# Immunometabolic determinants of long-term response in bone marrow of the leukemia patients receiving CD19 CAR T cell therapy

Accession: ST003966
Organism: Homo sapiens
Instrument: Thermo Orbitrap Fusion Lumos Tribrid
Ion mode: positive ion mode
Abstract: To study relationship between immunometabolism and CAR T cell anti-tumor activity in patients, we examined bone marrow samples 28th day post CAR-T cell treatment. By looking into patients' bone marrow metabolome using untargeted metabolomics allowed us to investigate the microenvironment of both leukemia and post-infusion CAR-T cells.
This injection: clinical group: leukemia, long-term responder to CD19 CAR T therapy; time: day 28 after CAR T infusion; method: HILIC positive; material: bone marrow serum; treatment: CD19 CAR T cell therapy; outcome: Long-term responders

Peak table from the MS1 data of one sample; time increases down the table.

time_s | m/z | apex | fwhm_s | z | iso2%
297 | 178.287 | 7.3e5 | 9 | - | -
297 | 152.047 | 2.8e5 | 29 | - | -
297 | 186.222 | 2.1e5 | 20 | - | -
297 | 344.228 | 1.9e5 | 44 | - | -
298 | 446.180 | 2.5e5 | 18 | - | -
299 | 81.045 | 8.3e5 | 14 | - | -
299 | 302.215 | 3.9e5 | 20 | - | -
299 | 177.139 | 3.8e5 | 32 | - | -
299 | 465.286 | 2.7e5 | 8 | - | -
299 | 526.292 | 2.6e5 | 40 | - | -
299 | 500.304 | 2.1e5 | 17 | - | -
299 | 196.126 | 1.8e5 | 39 | - | -
299 | 526.377 | 1.0e6 | 37 | - | -
299 | 97.040 | 6.8e5 | 35 | - | -
300 | 502.292 | 3.9e5 | 39 | - | -
300 | 88.076 | 8.2e5 | 34 | - | -
300 | 169.061 | 3.4e5 | 30 | - | -
301 | 97.076 | 9.2e5 | 4 | - | -
301 | 274.274 | 4.6e5 | 20 | - | -
301 | 191.154 | 2.7e5 | 37 | - | -
301 | 225.135 | 2.3e5 | 53 | - | -
301 | 164.057 | 1.9e5 | 10 | - | -
302 | 454.389 | 5.3e5 | 6 | 1 | -
302 | 466.329 | 2.1e5 | 34 | - | -
302 | 221.137 | 2.0e5 | 42 | - | -
302 | 74.098 | 1.7e5 | 8 | - | -
302 | 102.128 | 1.7e6 | 5 | 1 | -
302 | 125.071 | 8.7e5 | 12 | - | -
302 | 464.283 | 5.8e5 | 15 | - | -
302 | 568.339 | 3.3e5 | 38 | 1 | -
302 | 292.257 | 1.9e5 | 39 | - | -
302 | 481.312 | 1.8e5 | 49 | - | -
303 | 122.096 | 1.2e6 | 2 | - | -
303 | 200.237 | 2.1e5 | 21 | - | -
303 | 108.056 | 1.3e6 | 14 | - | -
303 | 452.373 | 4.8e5 | 5 | 1 | -
303 | 125.090 | 1.9e5 | 25 | - | -
304 | 220.133 | 8.9e5 | 61 | - | -
304 | 344.279 | 8.1e5 | 20 | 1 | -
305 | 97.076 | 1.0e6 | 5 | - | -
305 | 448.342 | 9.5e5 | 5 | 1 | -
305 | 219.174 | 3.1e5 | 13 | - | -
305 | 157.170 | 2.7e5 | 19 | - | -
305 | 450.358 | 1.2e6 | 5 | 1 | -
305 | 178.287 | 8.4e5 | 2 | - | -
305 | 112.050 | 5.6e5 | 16 | - | -
305 | 217.105 | 4.7e5 | 29 | - | -
305 | 170.092 | 2.8e5 | 14 | - | -
305 | 87.092 | 2.1e5 | 18 | - | -
306 | 139.123 | 1.2e6 | 48 | - | -
306 | 114.066 | 1.6e6 | 5 | - | -
306 | 268.999 | 3.1e5 | 4 | - | -
306 | 464.313 | 2.8e5 | 10 | - | -
306 | 438.298 | 2.8e5 | 38 | - | -
307 | 197.128 | 1.9e5 | 59 | - | -
307 | 153.139 | 1.9e5 | 57 | - | -
307 | 230.248 | 2.8e5 | 13 | - | -
308 | 226.082 | 1.1e6 | 14 | - | -
309 | 414.358 | 4.9e5 | 4 | - | -
309 | 370.244 | 2.3e5 | 16 | - | -
309 | 277.191 | 2.2e5 | 15 | - | -
309 | 130.159 | 1.1e6 | 20 | - | -
309 | 242.223 | 4.1e5 | 12 | - | -
309 | 510.391 | 2.8e5 | 30 | - | -
309 | 412.342 | 2.7e5 | 5 | - | -
309 | 534.295 | 2.5e5 | 12 | - | -
310 | 422.327 | 1.1e6 | 5 | 1 | -
310 | 547.358 | 4.3e5 | 34 | - | -
310 | 511.358 | 3.1e5 | 23 | - | -
310 | 516.337 | 1.9e5 | 14 | - | -
310 | 174.103 | 6.3e5 | 8 | - | -
310 | 799.667 | 3.6e5 | 7 | - | -
311 | 83.060 | 1.7e6 | 4 | - | -
311 | 299.162 | 2.9e5 | 21 | - | -
311 | 543.325 | 1.8e5 | 17 | - | -
311 | 192.175 | 3.1e5 | 22 | - | -
311 | 482.404 | 1.8e5 | 8 | - | -
311 | 248.164 | 1.7e5 | 14 | - | -
312 | 785.652 | 1.2e6 | 5 | 1 | -
312 | 97.076 | 8.2e5 | 9 | - | -
312 | 178.290 | 7.0e5 | 3 | - | -
312 | 787.666 | 6.9e5 | 6 | 1 | -
312 | 496.374 | 4.9e5 | 11 | - | -
312 | 111.092 | 3.5e5 | 51 | - | -
312 | 760.640 | 2.5e5 | 5 | - | -
312 | 773.652 | 2.1e5 | 5 | - | -
313 | 396.311 | 7.9e5 | 5 | - | -
313 | 394.295 | 6.8e5 | 5 | 1 | -
313 | 386.326 | 5.0e5 | 3 | - | -
313 | 783.636 | 3.0e5 | 5 | - | -
313 | 384.311 | 2.5e5 | 5 | - | -
313 | 560.363 | 1.7e5 | 9 | - | -
313 | 358.277 | 4.7e5 | 5 | - | -
314 | 358.295 | 1.1e6 | 4 | 1 | -
314 | 757.621 | 1.0e6 | 4 | 1 | -
314 | 496.306 | 9.2e5 | 5 | - | -
314 | 81.045 | 8.2e5 | 30 | - | -
314 | 759.636 | 8.2e5 | 5 | - | -
314 | 182.190 | 1.9e5 | 19 | - | -
314 | 206.140 | 1.8e5 | 13 | - | -
314 | 178.287 | 1.1e6 | 5 | - | -
314 | 175.087 | 5.6e5 | 33 | - | -
314 | 727.574 | 4.7e5 | 3 | 1 | -
314 | 496.395 | 2.7e5 | 25 | - | -
315 | 508.376 | 1.2e6 | 22 | - | -
315 | 108.056 | 9.2e5 | 7 | - | -
315 | 483.327 | 5.0e5 | 15 | - | -
315 | 392.279 | 4.8e5 | 5 | - | -
315 | 555.395 | 2.6e5 | 7 | - | -
315 | 717.590 | 5.0e5 | 4 | 1 | -
315 | 356.262 | 2.5e5 | 4 | - | -
315 | 103.054 | 1.7e5 | 6 | - | -
316 | 120.081 | 1.5e6 | 28 | 1 | -
316 | 114.066 | 1.4e6 | 10 | - | -
316 | 118.123 | 6.5e5 | 9 | - | -
316 | 196.144 | 4.8e5 | 31 | - | -
316 | 715.574 | 2.9e5 | 3 | - | -
316 | 267.207 | 1.9e5 | 16 | - | -
317 | 78.175 | 5.0e5 | 4 | - | -
317 | 725.556 | 3.5e5 | 5 | 1 | -
317 | 77.951 | 3.3e5 | 3 | - | -
317 | 78.176 | 2.2e5 | 4 | - | -
317 | 78.286 | 2.1e5 | 4 | - | -
317 | 218.211 | 1.8e5 | 38 | - | -
317 | 414.270 | 3.2e5 | 15 | - | -
317 | 723.541 | 2.1e5 | 3 | - | -
317 | 470.314 | 1.8e5 | 6 | - | -
318 | 482.360 | 1.9e6 | 9 | 1 | -
318 | 330.246 | 6.6e5 | 3 | - | -
318 | 271.093 | 6.0e5 | 11 | - | -
318 | 480.308 | 5.4e5 | 40 | - | -
318 | 330.264 | 4.7e5 | 9 | - | -
318 | 332.262 | 3.9e5 | 3 | - | -
318 | 99.092 | 2.5e5 | 17 | - | -
318 | 687.543 | 2.4e5 | 4 | - | -
318 | 414.321 | 2.2e5 | 9 | - | -
318 | 127.087 | 2.2e5 | 16 | - | -
318 | 313.220 | 1.7e5 | 3 | - | -
318 | 97.076 | 8.8e5 | 18 | - | -
318 | 213.113 | 2.5e5 | 56 | - | -
318 | 158.129 | 1.9e5 | 7 | - | -
319 | 673.528 | 1.2e6 | 3 | 1 | -
319 | 129.102 | 6.6e5 | 28 | - | -
319 | 234.043 | 3.2e5 | 8 | - | -
319 | 112.059 | 3.1e5 | 13 | - | -
319 | 697.525 | 2.1e5 | 4 | - | -
319 | 271.165 | 1.8e5 | 6 | - | -
319 | 356.280 | 1.5e6 | 5 | 1 | -
319 | 366.264 | 6.4e5 | 5 | 1 | -
319 | 141.066 | 3.4e5 | 11 | - | -
319 | 661.528 | 3.2e5 | 3 | - | -
319 | 457.305 | 2.4e5 | 21 | - | -
319 | 376.167 | 1.9e5 | 9 | - | -
320 | 647.512 | 8.0e5 | 3 | 1 | -
320 | 328.231 | 2.8e5 | 2 | - | -
320 | 302.197 | 2.2e5 | 10 | - | -
320 | 136.062 | 2.1e5 | 20 | - | -
321 | 88.076 | 7.8e5 | 6 | - | -
321 | 506.360 | 5.9e5 | 5 | - | -
321 | 180.088 | 3.8e5 | 6 | - | -
321 | 137.107 | 2.8e5 | 26 | - | -
321 | 501.333 | 1.7e5 | 3 | - | -
321 | 312.130 | 6.7e5 | 7 | - | -
321 | 166.072 | 3.7e5 | 7 | - | -
321 | 479.296 | 3.4e5 | 8 | - | -
321 | 182.165 | 2.3e5 | 13 | - | -
321 | 82.053 | 2.1e5 | 29 | - | -
322 | 340.248 | 1.3e6 | 5 | 1 | -
322 | 279.093 | 6.0e5 | 5 | - | -
322 | 412.306 | 4.3e5 | 5 | - | -
322 | 130.065 | 3.6e5 | 7 | - | -
322 | 332.208 | 3.5e5 | 11 | - | -
322 | 420.204 | 2.9e5 | 13 | - | -
322 | 494.360 | 2.6e5 | 2 | - | -
322 | 270.103 | 1.8e5 | 7 | - | -
322 | 619.481 | 1.8e5 | 3 | - | -
322 | 208.133 | 1.8e5 | 7 | - | -
322 | 455.297 | 1.7e5 | 7 | - | -
322 | 304.231 | 4.0e5 | 3 | - | -
322 | 343.295 | 3.0e5 | 6 | - | -
322 | 444.380 | 2.9e5 | 9 | - | -
322 | 444.280 | 2.4e5 | 8 | - | -
323 | 158.154 | 1.6e6 | 14 | 1 | -
323 | 458.296 | 4.9e5 | 9 | - | -
323 | 187.098 | 4.8e5 | 11 | - | -
323 | 140.002 | 3.9e5 | 21 | - | -
323 | 210.160 | 3.8e5 | 16 | - | -
323 | 185.077 | 3.6e5 | 6 | - | -
323 | 115.087 | 2.5e5 | 13 | - | -
323 | 240.232 | 2.5e5 | 7 | - | -
323 | 336.192 | 1.9e5 | 9 | - | -
323 | 488.306 | 1.7e5 | 5 | - | -
323 | 160.087 | 1.7e5 | 12 | - | -
323 | 115.123 | 2.4e5 | 11 | - | -
323 | 200.997 | 2.3e5 | 19 | - | -
323 | 236.176 | 1.9e5 | 8 | - | -
324 | 170.129 | 5.2e5 | 11 | - | -
324 | 152.047 | 2.3e5 | 5 | - | -
324 | 196.181 | 2.1e5 | 11 | - | -
324 | 189.114 | 2.0e5 | 10 | - | -
